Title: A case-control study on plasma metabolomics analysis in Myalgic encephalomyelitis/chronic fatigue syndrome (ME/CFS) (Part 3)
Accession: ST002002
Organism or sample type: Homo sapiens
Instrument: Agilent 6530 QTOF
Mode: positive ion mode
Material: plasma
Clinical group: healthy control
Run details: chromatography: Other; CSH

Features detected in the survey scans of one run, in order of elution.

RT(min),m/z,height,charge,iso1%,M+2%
4.21,214.090,3.2e3,-,-,-
4.21,924.018,2.8e3,-,-,-
4.22,136.068,2.8e3,-,-,-
4.22,545.927,2.8e3,-,-,-
4.22,302.152,2.4e3,-,-,-
4.23,533.903,3.9e3,1,50,-
4.23,153.133,2.9e3,-,-,-
4.23,352.248,4.7e3,-,-,-
4.23,551.928,4.3e3,-,-,-
4.23,258.097,3.9e3,-,-,-
4.23,219.205,2.9e3,-,-,-
4.24,546.496,5.8e3,-,-,-
4.24,452.516,5.7e3,1,47,-
4.24,503.438,5.0e3,-,-,-
4.24,272.263,4.1e3,-,-,-
4.24,206.090,2.9e3,-,-,-
4.24,518.464,2.6e3,-,-,-
4.25,765.547,2.7e3,-,-,-
4.26,778.541,9.3e3,1,56,-
4.26,869.642,3.6e3,-,-,-
4.27,495.343,1.0e4,1,35,-
4.27,723.540,9.2e3,1,51,19
4.27,599.502,8.5e3,1,45,-
4.27,678.505,4.7e3,1,52,-
4.27,447.347,4.4e3,-,-,-
4.27,350.256,3.9e3,-,-,-
4.28,534.452,5.7e3,-,-,-
4.28,807.539,3.4e3,-,-,-
4.28,881.512,2.5e3,-,-,-
4.28,230.141,5.8e3,-,-,-
4.28,859.533,4.2e3,-,-,-
4.28,200.073,3.5e3,-,-,-
4.28,167.151,2.4e3,-,-,-
4.29,435.324,2.9e3,-,-,-
4.29,488.429,2.7e3,-,-,-
4.29,126.103,2.6e3,-,-,-
4.29,368.422,2.4e3,-,-,-
4.30,781.551,8.2e3,-,-,-
4.30,136.065,3.2e3,-,-,-
4.30,560.939,2.6e3,-,-,-
